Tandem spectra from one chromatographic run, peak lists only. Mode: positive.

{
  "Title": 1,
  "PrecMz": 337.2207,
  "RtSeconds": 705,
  "ions": [[67.0536, 22], [69.0693, 28], [71.0467, 28], [81.0683, 76], [83.0856, 28], [93.0691, 61], [95.0843, 100], [105.0684, 45], [107.0844, 90], [109.0997, 65], [111.0791, 49], [111.1148, 19], [119.0849, 33], [121.0988, 49], [123.1153, 40], [131.0844, 20], [133.1013, 42], [135.1136, 38], [145.0995, 47], [147.1139, 67], [149.1319, 31], [159.1158, 41], [161.1321, 32], [163.1478, 50], [171.1160, 23], [173.1297, 57], [175.1453, 22], [187.1435, 29], [199.1447, 34], [255.2071, 20], [289.2127, 35], [290.2216, 32], [291.2315, 45], [292.2352, 21], [301.2139, 48], [319.2262, 21]]
}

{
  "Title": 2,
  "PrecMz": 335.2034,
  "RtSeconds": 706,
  "ions": [[69.0680, 12], [81.0692, 39], [83.0842, 17], [91.0525, 15], [93.0714, 23], [95.0848, 48], [97.0656, 12], [105.0702, 24], [107.0838, 36], [109.1007, 28], [111.0799, 22], [119.0837, 27], [121.1001, 26], [123.1180, 17], [131.0863, 15], [133.0995, 50], [145.0983, 18], [147.1158, 45], [149.1286, 14], [157.1025, 14], [159.1168, 26], [161.1312, 17], [163.1457, 17], [173.1316, 15], [185.1302, 15], [187.1470, 12], [199.1481, 13], [215.1767, 12], [243.1764, 14], [243.2087, 21], [253.1961, 13], [271.2048, 33], [289.2147, 100], [290.2191, 20], [291.2293, 27], [301.2136, 15]]
}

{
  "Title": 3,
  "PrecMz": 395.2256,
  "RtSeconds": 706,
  "ions": [[81.0687, 54], [83.0839, 19], [93.0687, 47], [95.0844, 58], [107.0838, 53], [109.0995, 56], [119.0849, 33], [121.1017, 50], [123.1167, 100], [124.1176, 19], [131.0823, 25], [133.1007, 29], [135.1155, 41], [145.1037, 24], [147.1186, 31], [149.0950, 25], [149.1322, 18], [159.1145, 36], [161.1348, 23], [165.0896, 20], [167.1038, 21], [173.1313, 39], [175.1510, 21], [185.1337, 19], [191.1023, 20], [197.1335, 19], [203.1324, 18], [211.1462, 20], [219.1320, 19], [231.1396, 25], [253.1970, 37], [271.2055, 41], [281.1866, 18], [299.2004, 69], [317.2086, 61], [335.2183, 25]]
}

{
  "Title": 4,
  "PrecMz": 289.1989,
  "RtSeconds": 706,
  "ions": [[69.0700, 5], [81.0679, 4], [91.0532, 4], [95.0843, 5], [105.0693, 11], [107.0862, 3], [115.0754, 11], [119.0839, 8], [121.0999, 3], [131.0828, 4], [133.1001, 12], [143.0845, 6], [145.0997, 6], [147.1155, 6], [159.1151, 100], [160.1181, 14], [161.1312, 6], [173.1308, 21], [174.1328, 3], [185.1289, 7], [215.1780, 11], [219.1355, 6], [243.1730, 9]]
}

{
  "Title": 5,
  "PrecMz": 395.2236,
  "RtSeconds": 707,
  "ions": [[69.0700, 15], [81.0684, 34], [93.0700, 28], [95.0850, 39], [105.0680, 24], [107.0837, 40], [109.1007, 33], [119.0851, 27], [121.1019, 36], [123.0809, 19], [123.1162, 100], [131.0839, 15], [133.1002, 23], [135.1149, 48], [145.1011, 28], [147.1174, 30], [149.1333, 21], [151.0758, 15], [159.1172, 21], [161.1301, 21], [165.0944, 15], [175.1437, 22], [183.1120, 16], [185.1342, 16], [193.1183, 17], [197.1310, 23], [211.1456, 23], [231.1314, 17], [243.1348, 29], [253.1956, 35], [271.2054, 42], [299.1990, 74], [300.1979, 15], [317.2097, 54], [318.2118, 15], [335.2221, 22]]
}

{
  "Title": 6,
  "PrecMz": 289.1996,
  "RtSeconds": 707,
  "ions": [[69.0685, 6], [81.0681, 7], [91.0537, 5], [95.0850, 6], [105.0696, 13], [107.0847, 8], [109.0996, 3], [115.0733, 10], [119.0830, 7], [131.0837, 3], [133.1015, 12], [143.0829, 3], [145.1003, 6], [147.1136, 7], [159.1160, 100], [160.1191, 16], [161.1298, 7], [173.1295, 20], [185.1302, 8], [215.1790, 13], [219.1355, 5], [243.1735, 11]]
}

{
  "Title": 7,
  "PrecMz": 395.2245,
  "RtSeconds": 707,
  "ions": [[81.0694, 27], [83.0825, 13], [93.0698, 32], [95.0827, 35], [105.0687, 24], [107.0836, 46], [109.1007, 28], [119.0846, 26], [121.0995, 38], [123.0789, 14], [123.1156, 100], [133.1003, 24], [135.1163, 32], [145.0986, 25], [147.1153, 23], [149.0952, 14], [149.1309, 16], [151.0725, 16], [159.1144, 26], [161.1321, 19], [171.1139, 13], [173.1291, 26], [191.1035, 14], [197.1324, 21], [211.1479, 23], [229.1594, 13], [231.1373, 15], [243.1360, 21], [253.1941, 24], [271.2040, 29], [281.1909, 18], [289.2191, 14], [299.1974, 60], [317.2092, 54], [318.2101, 12], [335.2176, 29]]
}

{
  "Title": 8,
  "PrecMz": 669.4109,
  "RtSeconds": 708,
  "ions": [[221.1487, 5], [271.2047, 5], [289.2156, 100], [290.2192, 18], [299.1979, 15], [300.1999, 4], [317.2114, 51], [318.2170, 12], [319.2280, 3], [335.2206, 35], [336.2232, 9], [337.2330, 5]]
}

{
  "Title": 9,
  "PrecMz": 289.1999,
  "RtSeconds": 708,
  "ions": [[69.0687, 6], [81.0690, 5], [91.0540, 5], [95.0859, 5], [105.0681, 11], [107.0829, 4], [115.0751, 9], [119.0851, 7], [133.1000, 11], [143.0878, 4], [145.0999, 6], [147.1147, 5], [159.1154, 100], [160.1190, 13], [161.1282, 5], [173.1314, 19], [174.1350, 4], [185.1310, 9], [215.1787, 12], [219.1369, 8], [243.1740, 8]]
}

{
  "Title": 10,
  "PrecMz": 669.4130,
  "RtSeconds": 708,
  "ions": [[221.1531, 6], [271.2037, 4], [289.2156, 100], [290.2165, 25], [291.2184, 3], [299.1984, 16], [300.2010, 5], [301.2118, 3], [317.2096, 59], [318.2120, 20], [319.2171, 6], [335.2214, 33], [336.2264, 6]]
}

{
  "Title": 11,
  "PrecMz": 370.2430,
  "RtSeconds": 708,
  "ions": [[95.0868, 5], [107.0876, 3], [115.0776, 3], [131.0845, 6], [133.1005, 16], [135.1167, 11], [139.1122, 5], [147.1149, 3], [159.1136, 7], [177.1222, 3], [179.1473, 3], [185.1326, 4], [197.1271, 4], [199.1400, 4], [215.1698, 5], [243.1765, 16], [244.1758, 4], [253.1996, 5], [271.2070, 19], [289.2135, 100], [290.2178, 19], [291.2275, 4], [299.2147, 9], [300.1942, 7], [301.2160, 4], [317.2024, 8], [318.2093, 4]]
}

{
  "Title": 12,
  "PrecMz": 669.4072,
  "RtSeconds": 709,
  "ions": [[221.1524, 7], [271.2043, 3], [289.2144, 100], [290.2195, 15], [299.1935, 13], [300.1947, 4], [301.2166, 3], [317.2098, 46], [318.2131, 12], [335.2188, 27], [336.2265, 8], [337.2359, 5]]
}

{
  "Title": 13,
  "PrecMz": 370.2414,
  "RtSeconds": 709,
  "ions": [[67.0528, 3], [75.0402, 3], [95.0861, 7], [105.0656, 3], [109.1022, 5], [115.0724, 4], [131.0869, 6], [133.1012, 8], [134.0995, 4], [135.1146, 7], [145.0991, 4], [147.1136, 9], [159.1186, 7], [160.1150, 5], [161.1342, 6], [173.1299, 6], [193.1165, 6], [195.1368, 5], [213.1579, 3], [215.1825, 6], [227.1655, 4], [243.1714, 21], [244.1755, 9], [245.1815, 4], [253.1992, 4], [259.1793, 3], [271.2052, 11], [273.2281, 4], [283.1953, 3], [289.2161, 100], [290.2207, 23], [290.2832, 6], [291.2136, 3], [299.1975, 11], [301.2076, 5], [317.2074, 11]]
}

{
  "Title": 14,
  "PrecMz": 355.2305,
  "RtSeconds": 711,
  "ions": [[67.0523, 25], [79.0543, 29], [81.0691, 42], [83.0859, 19], [93.0696, 25], [95.0843, 45], [107.0850, 46], [109.1011, 100], [117.0696, 15], [119.0848, 24], [121.0990, 29], [123.1154, 78], [127.1087, 27], [133.1020, 40], [135.1162, 51], [137.1309, 24], [145.1000, 20], [147.1167, 23], [149.0937, 18], [151.1139, 18], [155.1015, 17], [161.0949, 48], [161.1338, 17], [169.1194, 42], [173.1334, 16], [175.1068, 18], [179.1051, 25], [191.1426, 19], [199.1463, 29], [201.1598, 18], [239.1257, 37], [259.2112, 15], [291.2276, 19], [301.2160, 32], [302.2212, 22], [319.2276, 31]]
}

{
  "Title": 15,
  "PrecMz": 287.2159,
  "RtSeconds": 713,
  "ions": [[69.0669, 10], [81.0714, 12], [85.0665, 17], [91.0539, 20], [93.0708, 26], [95.0842, 45], [105.0687, 35], [107.0838, 42], [109.1006, 17], [115.0767, 14], [119.0835, 42], [121.0999, 19], [131.0857, 57], [132.0873, 11], [133.0997, 54], [143.0839, 48], [145.1013, 53], [147.1123, 24], [149.1253, 14], [157.0992, 30], [159.1148, 100], [161.1274, 17], [171.1163, 22], [173.1315, 26], [185.1338, 23], [187.1430, 27], [197.1306, 13], [199.1441, 23], [213.1642, 29], [215.1799, 13], [219.1322, 11], [225.1638, 12], [231.1719, 11], [243.1706, 13], [271.1979, 10], [285.0744, 27]]
}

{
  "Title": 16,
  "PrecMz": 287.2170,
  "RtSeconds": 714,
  "ions": [[67.0536, 11], [69.0697, 14], [79.0505, 16], [81.0690, 43], [83.0899, 12], [85.0624, 16], [91.0555, 18], [93.0683, 37], [95.0861, 34], [105.0702, 64], [107.0835, 46], [109.1012, 12], [117.0709, 14], [119.0827, 43], [121.1011, 23], [131.0852, 57], [133.1004, 100], [143.0846, 47], [145.0984, 66], [147.1144, 26], [157.0980, 14], [159.1153, 94], [163.1066, 11], [171.1146, 17], [173.1362, 20], [185.1307, 38], [187.1424, 14], [197.1330, 11], [199.1478, 27], [201.1645, 13], [211.1476, 11], [213.1614, 46], [215.1804, 10], [269.2275, 11], [271.2067, 14], [285.0739, 38]]
}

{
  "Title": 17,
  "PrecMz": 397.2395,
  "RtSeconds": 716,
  "ions": [[81.0689, 48], [93.0719, 33], [95.0858, 80], [105.0691, 33], [107.0848, 77], [109.1000, 49], [111.0808, 29], [119.0842, 69], [121.1002, 70], [123.0799, 32], [123.1175, 32], [125.0937, 29], [131.0826, 26], [133.1001, 73], [135.1146, 39], [145.1003, 40], [147.1150, 59], [149.0922, 25], [149.1302, 50], [159.1154, 37], [161.1315, 33], [163.1475, 42], [173.1321, 31], [175.1450, 41], [177.1299, 25], [199.1467, 37], [213.1624, 27], [217.1554, 32], [223.1421, 25], [245.1506, 25], [255.2079, 36], [273.2154, 26], [283.2024, 38], [301.2151, 100], [302.2179, 38], [319.2261, 54]]
}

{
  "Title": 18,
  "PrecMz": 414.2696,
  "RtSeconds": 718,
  "ions": [[81.0678, 10], [93.0705, 17], [95.0845, 25], [97.0991, 10], [105.0692, 15], [107.0833, 25], [109.0990, 16], [119.0865, 17], [121.0997, 31], [123.1145, 10], [131.0819, 11], [133.0998, 19], [135.1132, 18], [139.1115, 9], [145.0969, 13], [147.1120, 16], [147.1362, 10], [149.1270, 13], [163.1460, 11], [173.1341, 16], [175.1510, 13], [191.1421, 14], [199.1446, 10], [201.1547, 10], [213.1576, 9], [223.1333, 15], [255.2091, 29], [265.1946, 12], [273.2138, 24], [277.2104, 16], [283.2077, 19], [291.2292, 15], [301.2144, 100], [302.2209, 18], [319.2296, 49], [320.2289, 17]]
}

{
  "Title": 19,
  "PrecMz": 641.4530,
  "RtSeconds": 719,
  "ions": [[257.2313, 3], [267.2065, 4], [275.2357, 100], [276.2387, 25], [285.2167, 5], [287.2426, 5], [301.2133, 4], [303.2274, 67], [304.2315, 14], [305.2489, 4], [321.2377, 19], [322.2460, 6]]
}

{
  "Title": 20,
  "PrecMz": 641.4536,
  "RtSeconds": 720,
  "ions": [[257.2295, 3], [257.2758, 3], [267.2246, 4], [275.2353, 100], [276.2373, 20], [277.2476, 4], [287.2333, 7], [303.2315, 65], [304.2365, 18], [305.2423, 4], [321.2399, 30], [322.2487, 7], [323.2567, 5]]
}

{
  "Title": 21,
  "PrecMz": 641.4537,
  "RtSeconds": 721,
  "ions": [[149.0968, 3], [207.1746, 4], [267.2087, 4], [275.2358, 100], [276.2359, 17], [276.2966, 4], [287.2466, 4], [303.2292, 52], [304.2359, 15], [305.2440, 9], [321.2395, 28], [322.2494, 7]]
}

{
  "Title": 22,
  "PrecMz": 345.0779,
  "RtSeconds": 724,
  "ions": [[81.0681, 38], [131.0844, 32], [147.1127, 33], [148.1124, 31], [181.1216, 30], [284.0698, 46], [316.0945, 35], [329.0676, 91], [329.1215, 35], [330.0763, 100]]
}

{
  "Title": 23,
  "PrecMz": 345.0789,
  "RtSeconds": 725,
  "ions": [[121.1081, 20], [128.9675, 16], [284.0671, 36], [301.0939, 28], [329.0705, 100], [330.0685, 64], [331.0771, 17]]
}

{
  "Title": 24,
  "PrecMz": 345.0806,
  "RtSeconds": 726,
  "ions": [[81.0687, 8], [91.0505, 10], [159.1129, 7], [284.0627, 20], [300.0672, 9], [301.0789, 11], [302.0532, 9], [329.0663, 100], [330.0690, 78], [331.0652, 17]]
}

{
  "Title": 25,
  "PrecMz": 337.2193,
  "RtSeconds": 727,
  "ions": [[69.0690, 31], [79.0523, 23], [81.0684, 84], [83.0844, 51], [93.0692, 54], [95.0845, 100], [97.1016, 25], [105.0710, 50], [107.0848, 52], [109.1013, 60], [119.0839, 30], [121.0999, 44], [123.1162, 38], [131.0854, 20], [133.1008, 35], [135.1139, 37], [137.1313, 18], [145.0991, 33], [147.1151, 53], [149.1332, 23], [159.1162, 32], [161.1310, 30], [173.1301, 21], [175.1089, 24], [175.1429, 28], [177.1268, 16], [185.1335, 17], [187.1460, 21], [199.1506, 24], [203.1394, 28], [231.1338, 19], [245.1506, 21], [255.2072, 33], [273.2177, 24], [301.2151, 24], [319.2245, 17]]
}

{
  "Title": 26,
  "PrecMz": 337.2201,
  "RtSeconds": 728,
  "ions": [[69.0687, 39], [79.0533, 25], [81.0689, 67], [83.0843, 42], [91.0550, 20], [93.0691, 49], [95.0844, 100], [97.1000, 47], [105.0697, 34], [107.0845, 73], [109.1007, 65], [119.0860, 41], [121.0994, 55], [123.1153, 55], [131.0825, 30], [133.1003, 50], [135.1170, 29], [137.0948, 19], [137.1315, 36], [145.1013, 43], [147.1149, 58], [149.0925, 16], [149.1313, 29], [159.1175, 37], [161.1282, 38], [163.1467, 27], [171.1159, 20], [173.1304, 28], [175.1131, 22], [175.1471, 30], [185.1307, 20], [191.1330, 16], [199.1474, 31], [231.1314, 23], [245.1508, 20], [301.2152, 50]]
}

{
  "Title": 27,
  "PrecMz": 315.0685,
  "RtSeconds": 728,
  "ions": [[69.0328, 8], [69.0687, 4], [91.0555, 5], [93.0708, 4], [95.0837, 7], [97.0661, 4], [105.0701, 9], [107.0851, 4], [119.0842, 7], [125.0950, 14], [131.0865, 8], [133.0990, 11], [143.0833, 5], [145.1003, 6], [147.1132, 8], [157.0969, 8], [159.1155, 12], [161.1026, 4], [161.1310, 6], [169.1013, 6], [171.1157, 6], [175.1045, 5], [183.1155, 9], [185.1317, 7], [187.1434, 11], [197.1335, 9], [199.1458, 5], [211.1413, 5], [215.1369, 7], [225.1709, 4], [253.1900, 9], [271.2013, 8], [272.0652, 12], [273.0656, 4], [300.0619, 100], [301.0655, 21]]
}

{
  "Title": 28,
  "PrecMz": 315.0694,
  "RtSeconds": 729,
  "ions": [[95.0841, 5], [105.0675, 5], [125.0966, 5], [131.0824, 5], [133.0990, 7], [145.1011, 4], [157.1017, 3], [185.1276, 4], [187.1425, 5], [197.1287, 4], [211.1442, 4], [253.1920, 3], [271.2046, 3], [272.0644, 14], [300.0627, 100], [301.0655, 20]]
}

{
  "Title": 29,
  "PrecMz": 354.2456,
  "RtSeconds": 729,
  "ions": [[69.0700, 21], [81.0696, 46], [83.0842, 24], [93.0689, 23], [95.0860, 39], [97.1007, 17], [105.0716, 31], [107.0864, 28], [109.1011, 51], [111.0783, 16], [119.0824, 23], [121.1000, 30], [123.1142, 22], [125.0929, 19], [133.1001, 71], [135.1147, 33], [145.0995, 17], [147.1144, 48], [149.1302, 34], [151.1102, 30], [159.1158, 21], [161.1316, 26], [163.1461, 29], [173.1288, 20], [175.1434, 31], [219.1346, 16], [231.1370, 23], [255.2045, 26], [273.2212, 18], [283.2051, 21], [289.2152, 18], [299.2012, 37], [301.2146, 63], [319.2197, 100], [320.2292, 23], [337.2387, 51]]
}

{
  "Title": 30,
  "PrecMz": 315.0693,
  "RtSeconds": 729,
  "ions": [[133.0977, 4], [272.0680, 11], [300.0618, 100], [301.0667, 19]]
}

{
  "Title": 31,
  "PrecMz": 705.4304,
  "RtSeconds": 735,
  "ions": [[141.1259, 5], [151.1070, 5], [182.1055, 5], [289.2126, 5], [299.1956, 12], [300.2057, 4], [302.2347, 4], [315.1943, 4], [317.2076, 28], [318.2133, 6], [319.2275, 14], [335.2196, 100], [336.2258, 33], [337.2265, 10], [338.2372, 10], [353.2318, 42], [354.2444, 11], [651.4543, 4], [653.5478, 5], [685.5196, 4]]
}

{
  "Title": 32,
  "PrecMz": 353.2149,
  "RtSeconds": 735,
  "ions": [[69.0694, 9], [81.0699, 16], [91.0522, 13], [93.0697, 20], [95.0842, 15], [105.0682, 22], [107.0853, 41], [109.0982, 21], [119.0858, 27], [121.1007, 25], [123.1145, 34], [125.0925, 11], [131.0862, 11], [133.1001, 100], [134.1072, 9], [135.1181, 12], [137.0945, 12], [145.0991, 15], [147.1159, 39], [151.1104, 42], [159.1151, 9], [161.1322, 14], [163.1078, 9], [173.1291, 14], [175.1084, 11], [175.1456, 22], [183.1141, 11], [193.1202, 15], [197.1330, 13], [211.1490, 10], [253.1930, 14], [281.1894, 13], [289.2155, 15], [299.1971, 44], [317.2087, 22], [335.2202, 8]]
}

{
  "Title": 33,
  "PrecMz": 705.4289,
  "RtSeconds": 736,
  "ions": [[127.1068, 3], [137.0920, 3], [151.1045, 7], [209.1422, 3], [219.1313, 3], [271.1989, 6], [299.2057, 9], [300.2055, 4], [301.2069, 5], [317.2083, 33], [318.2135, 6], [319.1788, 3], [319.2186, 7], [333.2024, 6], [335.2181, 100], [335.3905, 3], [336.2240, 27], [337.2378, 15], [353.2324, 59], [354.2311, 12], [355.2373, 4], [362.1218, 4], [671.4629, 3]]
}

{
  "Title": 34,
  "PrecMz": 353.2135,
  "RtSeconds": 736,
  "ions": [[81.0680, 18], [83.0835, 8], [93.0679, 12], [95.0843, 14], [105.0685, 15], [107.0846, 40], [109.1002, 18], [111.0805, 10], [119.0857, 24], [121.1008, 22], [123.1158, 27], [131.0828, 11], [133.1001, 100], [134.1044, 8], [135.1132, 12], [137.0924, 10], [145.0982, 14], [147.1166, 22], [151.1096, 30], [157.1013, 9], [159.1172, 10], [161.1326, 13], [171.1168, 8], [173.1295, 21], [175.1466, 17], [193.1183, 12], [197.1268, 15], [211.1439, 11], [215.1442, 9], [243.1353, 9], [253.1952, 11], [271.2006, 11], [281.1887, 9], [289.2134, 15], [299.1980, 33], [317.2094, 8]]
}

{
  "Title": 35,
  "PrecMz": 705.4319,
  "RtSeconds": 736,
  "ions": [[147.1145, 3], [151.1114, 4], [161.0880, 3], [199.0906, 4], [245.1475, 3], [271.2031, 3], [299.1999, 14], [317.2094, 21], [318.2023, 10], [319.2314, 6], [330.7519, 4], [335.2214, 100], [336.2302, 22], [337.2539, 6], [351.1939, 6], [353.2283, 62], [354.2390, 10], [355.2511, 5], [397.2656, 3], [671.4285, 3]]
}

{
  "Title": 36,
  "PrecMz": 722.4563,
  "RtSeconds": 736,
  "ions": [[151.1057, 4], [289.2120, 5], [300.2311, 4], [317.2122, 8], [332.6795, 3], [335.2224, 42], [336.2249, 9], [337.2315, 4], [351.2092, 4], [353.2287, 100], [354.2311, 27], [354.3627, 3], [355.2392, 6], [369.2330, 3], [370.2504, 5], [371.2683, 5], [389.2465, 3], [603.3511, 3], [705.5955, 3]]
}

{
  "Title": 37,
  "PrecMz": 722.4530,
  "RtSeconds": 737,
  "ions": [[165.1211, 3], [289.2280, 3], [317.2044, 9], [319.2239, 5], [335.2191, 29], [336.2307, 11], [337.2339, 5], [353.2305, 100], [354.2358, 22], [355.2394, 4], [370.2556, 7], [373.2190, 3], [387.2473, 3], [437.9241, 5], [691.4609, 3], [707.4807, 4]]
}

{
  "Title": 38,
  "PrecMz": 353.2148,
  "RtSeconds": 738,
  "ions": [[67.0540, 11], [71.0488, 11], [81.0691, 10], [91.0517, 10], [93.0687, 19], [95.0851, 19], [105.0681, 25], [107.0859, 38], [109.0620, 11], [109.1018, 14], [119.0834, 35], [121.1008, 34], [123.1153, 27], [133.1002, 100], [134.1023, 11], [135.1145, 13], [137.0970, 10], [145.0996, 18], [147.1158, 27], [151.1119, 32], [159.1128, 15], [161.1319, 20], [165.0903, 11], [173.1315, 16], [175.1095, 11], [175.1464, 31], [187.1306, 11], [193.1221, 13], [211.1386, 15], [253.1948, 13], [271.2006, 17], [281.1861, 14], [289.2173, 16], [299.1983, 32], [301.2179, 12], [317.2065, 10]]
}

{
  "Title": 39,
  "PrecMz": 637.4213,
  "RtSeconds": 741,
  "ions": [[133.0997, 13], [183.1381, 4], [211.1604, 4], [255.2064, 6], [273.2204, 6], [283.2010, 5], [289.2190, 4], [301.2133, 100], [302.2219, 24], [303.2277, 11], [319.2264, 12], [320.2271, 5], [541.4969, 3]]
}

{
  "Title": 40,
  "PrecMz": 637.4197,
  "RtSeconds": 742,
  "ions": [[133.1006, 13], [273.2224, 4], [283.2030, 3], [289.2115, 7], [301.2139, 100], [302.2181, 25], [303.2220, 10], [319.2266, 13], [320.2309, 3]]
}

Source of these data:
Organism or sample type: Eremophila enata
Instrument: micrOTOF-Q II
Material: leaf extract
Phylogenetic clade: h12
Setting: eremean
Study: Plant tribe Myoporeae: 291 species and subspecies
